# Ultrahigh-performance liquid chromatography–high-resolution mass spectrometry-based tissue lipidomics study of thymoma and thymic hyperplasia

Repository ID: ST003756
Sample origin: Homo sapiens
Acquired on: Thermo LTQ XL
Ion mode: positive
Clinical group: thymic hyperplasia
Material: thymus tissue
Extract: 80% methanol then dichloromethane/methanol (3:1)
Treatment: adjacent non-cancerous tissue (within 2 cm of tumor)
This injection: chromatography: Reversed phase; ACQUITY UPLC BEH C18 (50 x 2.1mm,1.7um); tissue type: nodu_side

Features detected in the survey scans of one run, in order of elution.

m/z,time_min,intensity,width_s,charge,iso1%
794.707,16.44,1.9e4,4,-,-
198.715,16.44,1.7e4,11,-,-
811.800,16.46,6.7e4,10,1,58
974.813,16.46,4.1e4,7,1,72
870.789,16.46,3.7e4,8,1,64
875.708,16.46,3.3e4,10,1,56
870.717,16.46,3.2e4,8,1,66
896.857,16.46,2.3e4,7,1,62
924.836,16.46,2.2e4,7,1,70
896.693,16.46,2.0e4,7,-,-
924.759,16.46,1.8e4,7,1,68
870.681,16.46,1.5e4,10,1,60
872.738,16.46,1.1e4,5,-,-
870.837,16.47,1.6e4,9,-,-
102.309,16.47,1.3e4,5,-,-
891.681,16.47,1.3e4,11,-,-
754.690,16.49,3.7e4,13,1,47
500.275,16.49,1.2e4,5,-,-
856.857,16.51,2.2e4,11,1,65
778.763,16.51,2.1e4,7,1,54
823.820,16.51,1.2e4,6,1,70
808.737,16.54,1.2e5,9,1,45
830.794,16.54,1.2e4,8,1,76
886.784,16.55,1.1e5,6,1,44
912.799,16.55,9.4e4,6,1,47
196.841,16.55,1.2e4,8,-,-
177.033,16.57,1.1e5,23,-,-
976.830,16.57,8.4e4,6,1,64
885.847,16.57,2.4e4,7,1,57
102.533,16.59,7.4e4,7,-,-
102.645,16.59,4.4e4,6,-,-
105.648,16.59,3.4e4,5,-,-
910.782,16.59,2.1e4,6,1,45
105.759,16.59,1.8e4,4,-,-
927.737,16.59,1.2e4,7,1,68
938.813,16.59,1.2e4,7,-,-
1032.831,16.59,1.1e4,6,1,77
1142.363,16.62,1.5e4,8,-,-
851.708,16.64,2.2e4,9,1,51
1143.363,16.64,2.1e4,7,1,101
768.707,16.65,1.2e5,8,1,38
100.202,16.65,1.0e5,4,-,-
825.693,16.65,1.2e4,6,-,-
211.691,16.68,1.4e4,8,-,-
899.759,16.70,8.3e4,7,1,67
873.655,16.70,2.5e4,4,-,-
873.900,16.70,2.5e4,7,-,-
198.714,16.70,2.3e4,10,-,-
898.998,16.70,1.7e4,6,-,-
794.856,16.70,1.5e4,5,-,-
873.603,16.70,1.4e4,4,-,-
873.062,16.70,1.2e4,7,-,-
872.512,16.70,1.2e4,5,2,118
873.734,16.71,9.1e4,5,1,40
196.840,16.71,5.2e4,5,-,-
873.831,16.71,4.0e4,8,1,41
224.699,16.71,3.5e4,8,2,37
823.743,16.71,3.5e4,6,-,-
273.493,16.71,3.4e4,8,-,-
873.681,16.71,3.1e4,7,1,47
218.446,16.71,2.3e4,8,-,-
872.552,16.71,2.0e4,7,3,202
198.721,16.71,2.0e4,5,-,-
198.717,16.71,1.9e4,9,-,-
224.950,16.71,1.8e4,8,-,-
872.527,16.71,1.7e4,5,2,70
899.032,16.71,1.5e4,5,-,-
221.411,16.71,1.3e4,7,-,-
839.832,16.71,1.2e4,8,-,-
103.093,16.73,1.2e5,10,-,-
873.855,16.73,4.8e4,6,1,36
899.732,16.73,4.4e4,4,1,82
873.693,16.73,4.4e4,6,1,34
218.195,16.73,4.1e4,8,2,24
899.875,16.73,3.3e4,6,1,58
899.721,16.73,3.1e4,7,1,57
919.711,16.73,2.5e4,9,-,-
881.758,16.73,2.4e4,7,1,70
873.006,16.73,2.3e4,7,1,69
794.865,16.73,1.9e4,8,-,-
198.723,16.73,1.9e4,5,-,-
855.742,16.73,1.8e4,5,1,56
965.558,16.73,1.5e4,8,-,-
873.128,16.73,1.2e4,4,2,102
873.159,16.73,1.2e4,6,-,-
898.753,16.74,1.1e5,7,1,65
903.736,16.74,5.6e4,10,1,54
872.697,16.74,5.2e4,7,1,66
872.828,16.74,4.3e4,11,-,-
283.741,16.74,3.9e4,7,-,-
787.799,16.74,2.7e4,6,1,62
198.718,16.74,2.6e4,7,-,-
872.615,16.74,2.4e4,7,-,-
898.657,16.74,2.2e4,5,1,55
898.626,16.74,2.0e4,7,-,-
913.793,16.74,1.8e4,8,-,-
873.915,16.74,1.5e4,5,-,-
617.959,16.74,1.4e4,8,-,-
873.935,16.74,1.4e4,5,-,-
873.553,16.74,1.3e4,6,3,125
813.816,16.76,1.2e5,8,1,53
877.723,16.76,7.3e4,10,1,53
872.679,16.76,3.5e4,10,-,-
858.874,16.76,2.8e4,8,1,73
926.846,16.76,2.5e4,9,1,64
893.696,16.76,2.4e4,10,1,74
955.848,16.76,2.1e4,8,-,-
429.139,16.76,1.9e4,8,-,-
100.313,16.77,3.1e4,9,-,-
920.715,16.77,1.5e4,8,-,-
198.706,16.77,1.1e4,7,-,-
103.111,16.79,1.3e5,100,-,-
116.106,16.80,1.2e4,13,-,-
196.847,16.82,1.6e4,4,-,-
105.648,16.83,1.2e4,6,-,-
782.722,16.85,1.2e5,10,1,43
978.846,16.85,7.5e4,8,1,57
113.107,16.85,4.1e4,13,-,-
130.158,16.85,1.1e4,10,-,-
102.757,16.86,6.5e4,12,-,-
116.143,16.86,5.0e4,10,-,-
912.798,16.86,4.6e4,7,1,62
102.869,16.86,3.8e4,10,-,-
105.872,16.86,2.4e4,6,-,-
324.216,16.88,5.6e4,10,-,-
436.341,16.88,4.9e4,9,1,18
940.829,16.88,2.7e4,7,1,59
708.509,16.88,1.1e4,10,-,-
825.773,16.90,3.0e4,8,1,23
898.832,16.90,1.3e4,7,1,62
100.314,16.91,8.0e4,3,-,-
848.699,16.94,2.2e4,7,-,-
822.728,16.94,1.5e4,9,-,-
848.732,16.96,5.3e4,7,1,59
900.904,16.96,3.2e4,10,1,55
849.823,16.96,1.9e4,11,-,-
901.839,16.97,1.0e5,5,1,66
196.841,16.97,4.9e4,9,-,-
875.700,16.97,3.5e4,7,-,-
875.893,16.97,2.6e4,8,-,-
875.019,16.97,2.0e4,4,1,56
921.726,16.97,1.9e4,11,-,-
198.710,16.97,1.9e4,9,-,-
198.706,16.97,1.7e4,8,-,-
901.046,16.97,1.5e4,7,-,-
212.195,16.97,1.5e4,8,-,-
221.915,16.97,1.4e4,8,-,-
901.588,16.97,1.4e4,5,3,113
901.608,16.97,1.3e4,5,-,-
875.648,16.97,1.2e4,5,3,105
884.779,16.97,1.2e4,7,-,-
218.699,16.99,5.0e4,7,2,24
225.203,16.99,3.3e4,8,2,42
875.904,16.99,2.8e4,7,-,-
429.138,16.99,2.1e4,8,-,-
901.015,16.99,2.1e4,5,-,-
225.453,16.99,2.0e4,8,2,34
928.871,16.99,2.0e4,9,1,63
854.728,16.99,1.8e4,9,-,-
852.776,16.99,1.7e4,5,-,-
875.161,16.99,1.5e4,5,-,-
875.601,16.99,1.4e4,6,3,113
959.880,16.99,1.2e4,8,-,-
902.780,17.00,7.7e4,8,1,39
196.844,17.00,5.2e4,7,-,-
273.493,17.00,3.8e4,6,-,-
904.843,17.00,3.7e4,8,-,-
218.950,17.00,2.7e4,7,-,-
198.715,17.00,2.6e4,9,-,-
198.717,17.00,2.6e4,5,-,-
965.554,17.00,1.9e4,6,-,-
875.621,17.00,1.7e4,4,3,98
617.956,17.00,1.7e4,9,-,-
901.687,17.00,1.7e4,8,-,-
241.391,17.00,1.4e4,5,-,-
875.049,17.00,1.4e4,4,2,95
941.826,17.00,1.4e4,8,1,66
218.825,17.00,1.3e4,6,-,-
875.078,17.00,1.3e4,7,-,-
901.665,17.00,1.2e4,6,-,-
755.184,17.00,1.2e4,8,-,-
575.470,17.00,1.2e4,10,-,-
103.317,17.02,1.0e5,11,-,-
874.721,17.02,5.5e4,8,1,52
198.712,17.02,3.4e4,8,-,-
900.713,17.02,3.0e4,10,1,82
100.537,17.02,2.6e4,10,-,-
895.712,17.02,2.4e4,11,1,81
900.664,17.02,2.1e4,9,1,78
794.845,17.02,2.1e4,8,-,-
922.732,17.02,1.7e4,5,-,-
874.872,17.03,7.7e4,7,1,61
874.711,17.03,6.8e4,9,-,-
879.738,17.03,6.2e4,11,1,64
900.890,17.03,5.2e4,9,1,61
900.722,17.03,4.7e4,9,-,-
956.861,17.03,4.4e4,8,1,57
283.741,17.03,4.0e4,9,-,-
900.734,17.03,3.7e4,9,-,-
841.848,17.03,2.6e4,8,1,77
